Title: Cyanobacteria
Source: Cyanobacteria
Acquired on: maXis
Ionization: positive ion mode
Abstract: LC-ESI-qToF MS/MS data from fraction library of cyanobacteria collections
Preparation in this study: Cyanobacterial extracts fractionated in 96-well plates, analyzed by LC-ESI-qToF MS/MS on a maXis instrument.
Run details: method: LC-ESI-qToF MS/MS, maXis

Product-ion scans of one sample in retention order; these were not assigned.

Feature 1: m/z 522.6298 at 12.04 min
tall [over 50%]: 270.316
medium [15 to 50%]: 184.887, 216.917, 226.954, 268.301, 270.285, 507.409, 519.561, 520.566, 520.831

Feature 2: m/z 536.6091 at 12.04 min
tall [over 50%]: 265.963, 284.292
medium [15 to 50%]: 129.990, 184.892, 197.970, 226.950, 340.357, 520.566, 533.583, 534.578

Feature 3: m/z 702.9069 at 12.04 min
tall [over 50%]: 226.951, 362.924, 430.913
medium [15 to 50%]: 158.965, 289.100, 345.163, 498.904, 566.886, 634.864, 701.383

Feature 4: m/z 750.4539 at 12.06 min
tall [over 50%]: 709.382, 711.380
medium [15 to 50%]: 710.384, 712.382
short [up to 15%]: 653.319, 693.346, 694.354, 695.348, 713.385, 747.839

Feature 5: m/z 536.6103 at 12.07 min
tall [over 50%]: 265.960, 284.295, 533.567
medium [15 to 50%]: 129.992, 226.952, 285.290, 489.816, 492.565, 534.587, 534.798

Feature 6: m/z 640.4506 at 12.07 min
tall [over 50%]: 226.952, 282.341, 300.971, 523.265, 569.314
medium [15 to 50%]: 155.024, 155.068, 265.965, 576.890, 638.203

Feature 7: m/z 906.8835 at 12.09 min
tall [over 50%]: 226.952
medium [15 to 50%]: 265.963, 362.928, 430.912, 498.908, 566.888, 634.874
short [up to 15%]: 255.221, 494.563, 770.859

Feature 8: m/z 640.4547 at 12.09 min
tall [over 50%]: 108.080, 225.120, 226.944, 243.940, 282.318, 283.270, 402.940, 555.293, 570.318, 637.400

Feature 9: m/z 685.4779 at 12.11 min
tall [over 50%]: 683.436
short [up to 15%]: 107.964, 158.962, 198.962, 227.962, 239.965, 240.098, 241.141, 311.297, 681.353

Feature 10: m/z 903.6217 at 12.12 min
tall [over 50%]: 226.952
medium [15 to 50%]: 430.913, 634.878
short [up to 15%]: 158.965, 294.937, 362.929, 566.886, 702.863, 770.848, 849.572

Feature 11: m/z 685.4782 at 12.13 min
tall [over 50%]: 683.433
short [up to 15%]: 197.976, 226.952, 239.092, 265.958, 362.925, 379.914, 429.093, 494.579, 664.447

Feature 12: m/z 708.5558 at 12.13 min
tall [over 50%]: 495.267, 551.328, 663.449
medium [15 to 50%]: 439.204, 496.268, 552.331, 607.390, 664.454
short [up to 15%]: 226.950, 497.273

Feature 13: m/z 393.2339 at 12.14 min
tall [over 50%]: 158.963, 226.948
medium [15 to 50%]: 116.054, 166.086, 183.065, 257.078, 258.989, 312.133, 371.091, 391.170

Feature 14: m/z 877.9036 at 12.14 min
tall [over 50%]: 217.103
short [up to 15%]: 158.968, 215.090, 218.107, 226.948, 265.963, 362.926, 430.911, 605.907, 741.870

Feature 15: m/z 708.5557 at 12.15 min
tall [over 50%]: 495.267, 663.456
medium [15 to 50%]: 439.205, 496.269, 551.328, 552.332, 607.389, 664.459
short [up to 15%]: 440.208, 665.460

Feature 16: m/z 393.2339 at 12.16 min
tall [over 50%]: 158.966
medium [15 to 50%]: 168.901, 226.956, 255.931, 299.183, 325.216, 329.200, 390.262, 391.127, 391.183

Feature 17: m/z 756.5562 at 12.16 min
tall [over 50%]: 685.437, 686.439, 711.379, 712.381
medium [15 to 50%]: 94.065, 226.952, 687.441, 713.387, 714.382
short [up to 15%]: 663.453

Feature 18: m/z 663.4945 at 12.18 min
tall [over 50%]: 439.205, 495.266
medium [15 to 50%]: 383.138, 440.210, 496.269, 551.330, 607.395, 608.390
short [up to 15%]: 226.953, 362.929

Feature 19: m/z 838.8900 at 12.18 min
tall [over 50%]: 173.079, 226.952
medium [15 to 50%]: 158.963, 174.084, 430.915, 566.888, 634.874, 702.869
short [up to 15%]: 175.122, 362.930

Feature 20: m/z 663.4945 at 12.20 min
tall [over 50%]: 439.205, 495.267
medium [15 to 50%]: 226.954, 383.140, 496.270, 551.326, 607.396, 608.391
short [up to 15%]: 362.927, 440.208

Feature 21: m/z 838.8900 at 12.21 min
tall [over 50%]: 173.079, 226.954
medium [15 to 50%]: 174.079, 566.888, 634.877, 702.871
short [up to 15%]: 158.965, 176.142, 362.928, 685.444

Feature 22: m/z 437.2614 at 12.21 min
tall [over 50%]: 165.016, 434.220, 435.297
medium [15 to 50%]: 184.890, 251.195, 265.960, 304.984, 421.326, 434.286, 435.184

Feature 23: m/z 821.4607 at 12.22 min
tall [over 50%]: 685.435, 686.443
medium [15 to 50%]: 162.130, 226.956
short [up to 15%]: 158.962, 281.965, 291.239, 498.904, 566.908, 687.436

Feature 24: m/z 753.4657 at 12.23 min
tall [over 50%]: 685.434, 709.380, 710.383, 711.381
medium [15 to 50%]: 94.065, 226.949, 686.437, 712.384
short [up to 15%]: 703.424, 713.381

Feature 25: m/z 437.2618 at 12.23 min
tall [over 50%]: 184.887, 187.060, 211.238, 300.968, 304.965, 417.262, 434.288, 435.225, 435.275, 435.317

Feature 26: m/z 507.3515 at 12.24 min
tall [over 50%]: 232.982, 437.234, 504.515
medium [15 to 50%]: 156.074, 204.254, 239.085, 254.291, 270.328, 438.242, 505.312

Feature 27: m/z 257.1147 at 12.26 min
tall [over 50%]: 169.074, 228.185, 255.153, 255.183
medium [15 to 50%]: 110.023, 148.991, 187.063, 238.159

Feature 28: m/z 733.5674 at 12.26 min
tall [over 50%]: 226.950
medium [15 to 50%]: 158.961, 362.924, 430.915, 551.323, 664.448
short [up to 15%]: 193.045, 265.933, 278.141, 731.404

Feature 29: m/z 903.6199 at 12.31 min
tall [over 50%]: 226.952
medium [15 to 50%]: 129.988, 158.964, 294.939, 362.928, 498.904, 566.883, 634.877, 702.869
short [up to 15%]: 430.918

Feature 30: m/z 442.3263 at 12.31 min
tall [over 50%]: 191.086, 199.086, 225.223, 304.973, 309.994, 347.166, 359.158, 391.200, 422.429, 439.259

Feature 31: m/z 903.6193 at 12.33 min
tall [over 50%]: 226.951, 430.913
medium [15 to 50%]: 158.961, 362.925, 566.894, 575.260, 634.878, 770.850
short [up to 15%]: 661.304, 702.860

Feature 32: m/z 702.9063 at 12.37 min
tall [over 50%]: 226.953, 430.911
medium [15 to 50%]: 158.963, 362.929, 566.885
short [up to 15%]: 226.995, 495.268, 498.900, 663.458, 701.394

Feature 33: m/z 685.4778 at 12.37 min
tall [over 50%]: 683.429
medium [15 to 50%]: 158.962, 362.926, 430.920, 464.894
short [up to 15%]: 137.139, 265.963, 522.585, 605.922, 613.341

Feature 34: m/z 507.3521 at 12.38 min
tall [over 50%]: 259.117, 437.234, 459.219, 464.515, 485.255, 495.801, 504.512, 505.184
medium [15 to 50%]: 165.010, 441.249

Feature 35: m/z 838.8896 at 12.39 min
tall [over 50%]: 226.951
medium [15 to 50%]: 362.926, 430.913, 498.898, 566.886, 634.872, 702.856
short [up to 15%]: 401.938, 469.924, 770.862

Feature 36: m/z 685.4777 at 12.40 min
tall [over 50%]: 683.434
medium [15 to 50%]: 226.947
short [up to 15%]: 158.964, 200.946, 265.961, 287.163, 341.026, 472.921, 507.020, 681.453

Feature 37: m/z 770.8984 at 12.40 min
tall [over 50%]: 226.951
medium [15 to 50%]: 158.962, 430.914, 498.898, 566.885, 702.857
short [up to 15%]: 227.956, 362.933, 363.939, 494.595

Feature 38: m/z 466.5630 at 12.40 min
tall [over 50%]: 226.951, 265.960, 463.776
medium [15 to 50%]: 129.990, 158.960, 242.281, 340.186, 463.280, 464.284, 464.292

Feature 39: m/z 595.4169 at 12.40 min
tall [over 50%]: 226.947, 282.310, 362.926, 525.286
medium [15 to 50%]: 184.887, 526.295, 551.596, 552.590, 591.849, 593.502

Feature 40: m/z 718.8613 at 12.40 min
tall [over 50%]: 226.949, 243.946, 378.898, 583.878, 716.414
medium [15 to 50%]: 244.023, 265.961, 325.122, 447.905, 715.421

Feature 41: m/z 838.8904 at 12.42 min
tall [over 50%]: 226.952
medium [15 to 50%]: 158.964, 362.926, 566.887, 702.858
short [up to 15%]: 294.933, 430.916, 498.898, 634.875, 770.843

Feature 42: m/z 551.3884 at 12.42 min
tall [over 50%]: 481.265
medium [15 to 50%]: 155.066, 158.966, 254.301, 287.150, 321.322, 324.354, 362.918, 454.208, 549.344

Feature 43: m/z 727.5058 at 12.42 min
tall [over 50%]: 226.948, 685.430
medium [15 to 50%]: 158.958, 209.044, 252.870, 294.936, 657.367, 686.433, 687.436, 725.430

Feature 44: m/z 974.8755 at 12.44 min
tall [over 50%]: 226.951, 494.565
medium [15 to 50%]: 362.929, 401.932, 430.914, 495.567, 702.867, 838.831, 906.825
short [up to 15%]: 441.288

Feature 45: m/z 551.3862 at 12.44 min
tall [over 50%]: 481.268, 482.267
medium [15 to 50%]: 195.130, 216.929, 226.984, 265.958, 298.351, 324.362, 508.541, 549.378

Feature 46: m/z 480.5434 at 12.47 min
tall [over 50%]: 228.231, 256.264, 441.298
medium [15 to 50%]: 158.161, 226.953, 312.323, 442.298, 450.738, 478.226, 478.537

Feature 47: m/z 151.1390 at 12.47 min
tall [over 50%]: 135.104
medium [15 to 50%]: 120.081, 134.096, 136.104
short [up to 15%]: 106.066, 113.041, 119.075, 121.082, 135.149, 149.069

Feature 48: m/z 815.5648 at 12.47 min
tall [over 50%]: 226.950
medium [15 to 50%]: 150.126, 243.943, 270.001, 362.927, 430.914, 497.096, 751.669, 801.699, 813.495

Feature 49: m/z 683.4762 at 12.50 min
tall [over 50%]: 226.951, 613.345
medium [15 to 50%]: 158.964, 227.965, 341.017, 430.913, 495.309, 597.341, 614.347, 681.365

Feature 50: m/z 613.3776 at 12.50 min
tall [over 50%]: 242.930, 253.067, 257.937, 333.063, 338.983, 344.977, 376.199, 445.838, 577.289, 611.656

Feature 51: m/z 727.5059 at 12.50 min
tall [over 50%]: 226.951, 362.926, 657.370, 685.436
medium [15 to 50%]: 158.960, 227.962, 243.939, 312.309, 686.441, 687.430

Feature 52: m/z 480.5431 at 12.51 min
tall [over 50%]: 480.543
short [up to 15%]: 221.995, 226.962, 228.243, 254.313, 256.280, 299.325, 312.346, 323.197, 478.320

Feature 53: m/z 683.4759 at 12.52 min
tall [over 50%]: 683.471
medium [15 to 50%]: 613.375
short [up to 15%]: 162.076, 226.966, 270.993, 311.309, 362.941, 418.215, 475.142, 540.400

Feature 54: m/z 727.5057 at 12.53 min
tall [over 50%]: 727.505
medium [15 to 50%]: 158.973, 226.964, 685.464
short [up to 15%]: 122.106, 238.921, 542.980, 657.400, 686.489, 687.497
